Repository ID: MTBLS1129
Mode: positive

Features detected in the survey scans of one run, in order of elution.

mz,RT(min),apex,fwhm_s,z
862.623,10.60,4.4e3,1,-
327.202,10.60,4.3e3,5,-
786.887,10.60,2.2e4,1,-
767.552,10.60,1.9e4,2,-
492.812,10.60,1.8e4,2,-
257.939,10.60,1.7e4,2,-
453.785,10.60,1.6e4,2,-
755.536,10.60,1.6e4,1,-
385.902,10.60,1.4e4,1,-
784.867,10.60,1.2e4,1,-
870.549,10.60,1.2e4,2,-
328.897,10.60,8.6e3,1,-
218.911,10.60,7.7e3,2,-
868.533,10.60,6.8e3,1,-
729.588,10.60,6.8e3,2,-
802.521,10.60,4.4e3,2,-
391.776,10.61,2.7e4,2,-
791.555,10.61,2.7e4,2,2
716.521,10.61,2.6e4,2,-
779.049,10.61,2.6e4,1,2
464.748,10.61,2.5e4,2,-
724.524,10.61,2.5e4,1,-
627.535,10.61,2.4e4,2,1
728.564,10.61,2.3e4,2,-
776.552,10.61,2.2e4,2,-
763.608,10.61,2.2e4,2,-
577.516,10.61,2.2e4,3,1
720.589,10.61,2.1e4,2,1
769.556,10.61,2.1e4,1,-
717.590,10.61,2.1e4,2,-
198.939,10.61,2.1e4,1,-
700.526,10.61,2.0e4,2,1
143.980,10.61,1.9e4,3,-
838.629,10.61,1.9e4,2,1
321.209,10.61,1.9e4,2,-
426.319,10.61,1.6e4,2,-
424.777,10.61,1.6e4,2,2
362.238,10.61,1.5e4,2,-
778.043,10.61,1.5e4,1,-
390.770,10.61,1.5e4,2,2
343.193,10.61,1.5e4,2,-
611.540,10.61,1.5e4,2,1
793.065,10.61,1.4e4,1,2
797.629,10.61,1.4e4,1,-
599.503,10.61,1.3e4,2,1
741.528,10.61,1.3e4,2,-
331.842,10.61,1.3e4,2,-
625.518,10.61,1.3e4,2,1
361.271,10.61,1.2e4,2,-
776.044,10.61,1.1e4,1,-
385.281,10.61,1.1e4,2,-
425.783,10.61,1.1e4,2,-
791.049,10.61,1.1e4,1,-
477.757,10.61,1.0e4,2,-
405.789,10.61,1.0e4,2,2
738.531,10.61,1.0e4,2,-
404.788,10.61,1.0e4,2,2
775.039,10.61,1.0e4,1,-
825.537,10.61,9.5e3,2,-
385.751,10.61,9.5e3,2,2
423.770,10.61,8.8e3,2,-
377.737,10.61,8.7e3,2,-
771.613,10.61,8.5e3,2,-
360.845,10.61,8.0e3,3,-
971.482,10.61,7.9e3,1,-
270.918,10.61,7.8e3,2,-
788.042,10.61,7.7e3,1,-
794.078,10.61,7.6e3,1,-
360.220,10.61,7.4e3,2,-
364.259,10.61,7.3e3,2,-
689.558,10.61,6.8e3,2,-
382.748,10.61,6.7e3,2,-
764.058,10.61,6.3e3,1,-
806.089,10.61,6.1e3,2,-
530.324,10.61,6.1e3,2,-
370.746,10.61,6.0e3,2,-
973.489,10.61,5.9e3,2,-
349.819,10.61,5.9e3,2,-
445.823,10.61,5.5e3,2,-
401.730,10.61,5.4e3,2,-
223.987,10.61,5.2e3,3,-
512.819,10.61,5.1e3,2,-
886.520,10.61,3.5e3,2,-
575.502,10.61,2.5e4,3,-
702.541,10.61,2.1e4,2,-
472.735,10.61,1.6e4,2,2
392.285,10.61,1.6e4,2,-
242.913,10.61,1.5e4,4,-
490.815,10.61,1.4e4,3,-
601.516,10.61,1.4e4,2,1
928.491,10.61,1.2e4,1,-
408.770,10.61,1.2e4,1,-
926.476,10.61,1.2e4,2,-
389.739,10.61,8.7e3,2,-
860.507,10.61,8.6e3,2,-
623.503,10.61,8.3e3,2,-
387.771,10.61,7.3e3,2,-
402.746,10.61,6.9e3,3,-
394.749,10.61,6.6e3,2,-
381.743,10.61,6.4e3,2,-
730.585,10.61,6.1e3,2,-
484.731,10.61,5.8e3,2,-
600.506,10.61,5.5e3,2,-
316.913,10.61,5.5e3,3,-
223.990,10.61,5.3e3,6,-
476.308,10.61,5.1e3,3,-
537.712,10.61,5.1e3,2,-
229.893,10.61,5.0e3,2,-
369.741,10.61,4.7e3,2,-
433.807,10.61,4.4e3,3,-
486.745,10.61,4.3e3,2,-
228.895,10.61,4.1e3,5,-
787.033,10.61,3.9e3,1,-
496.345,10.61,3.8e3,2,-
100.957,10.62,2.4e4,4,-
335.165,10.62,1.9e4,3,-
471.725,10.62,1.4e4,2,2
289.891,10.62,1.4e4,3,-
379.248,10.62,8.3e3,2,-
858.496,10.62,7.6e3,2,-
404.254,10.62,7.2e3,2,-
417.846,10.62,6.5e3,10,-
359.165,10.62,5.9e3,2,-
202.894,10.62,4.7e3,14,-
434.303,10.62,4.3e3,2,-
493.232,10.62,3.7e3,2,-
536.706,10.62,3.5e3,1,-
419.251,10.62,3.5e3,3,-
388.263,10.62,3.1e3,3,-
406.749,10.62,2.8e4,2,2
303.884,10.62,1.6e4,5,-
289.888,10.62,1.2e4,3,-
420.764,10.62,1.1e4,3,-
167.985,10.62,1.0e4,5,-
256.941,10.62,9.7e3,4,-
480.724,10.62,6.7e3,3,2
467.716,10.62,4.2e3,3,-
173.929,10.62,3.9e3,2,-
483.725,10.62,3.7e3,3,-
401.271,10.62,3.7e3,2,-
104.958,10.62,3.3e3,6,-
369.350,10.63,2.7e4,4,1
124.956,10.63,2.2e4,5,-
419.757,10.63,7.8e3,2,2
466.217,10.63,7.3e3,3,2
955.429,10.63,5.6e3,2,-
418.742,10.63,5.3e3,2,-
153.982,10.63,5.2e3,2,-
274.900,10.63,4.3e3,7,-
238.943,10.63,3.1e3,4,-
953.426,10.63,1.2e4,2,-
149.956,10.63,1.0e4,5,-
943.398,10.63,9.2e3,1,-
951.424,10.63,8.9e3,2,-
135.991,10.63,8.4e3,6,-
225.911,10.63,7.0e3,4,-
945.403,10.63,4.4e3,1,-
117.959,10.63,3.9e3,8,-
981.456,10.63,3.6e3,1,-
100.511,10.63,3.6e3,6,-
969.406,10.63,3.5e3,2,-
241.884,10.64,2.7e4,4,-
126.970,10.64,1.7e4,2,-
133.927,10.64,1.5e4,3,-
122.963,10.64,1.1e4,2,-
279.859,10.64,1.1e4,3,-
278.894,10.64,9.6e3,7,-
125.082,10.64,9.1e3,7,-
99.513,10.64,8.8e3,4,-
155.975,10.64,8.7e3,5,-
254.915,10.64,7.5e3,5,-
108.961,10.64,7.2e3,7,-
295.869,10.64,5.4e3,7,-
213.888,10.64,4.8e3,4,-
94.965,10.64,4.3e3,7,-
201.974,10.64,4.0e3,3,-
150.996,10.64,3.8e3,3,-
69.994,10.64,3.1e3,4,-
277.860,10.64,2.4e4,5,-
142.975,10.64,2.0e4,13,-
247.167,10.64,1.5e4,4,-
127.967,10.64,1.3e4,9,-
91.504,10.64,9.4e3,6,-
136.463,10.64,9.1e3,8,-
184.001,10.64,8.7e3,14,-
256.938,10.64,8.0e3,3,-
294.862,10.64,7.8e3,4,-
186.955,10.64,7.6e3,5,-
279.092,10.64,5.5e3,2,-
195.994,10.64,5.3e3,10,-
304.892,10.64,5.1e3,15,-
296.863,10.64,5.0e3,2,-
359.818,10.64,4.7e3,10,-
90.507,10.65,2.2e4,6,-
376.822,10.65,5.4e3,8,-
149.081,10.65,4.9e3,5,-
263.885,10.65,4.8e3,5,-
147.971,10.65,4.5e3,8,-
275.888,10.66,2.1e4,5,-
165.113,10.66,7.0e3,5,-
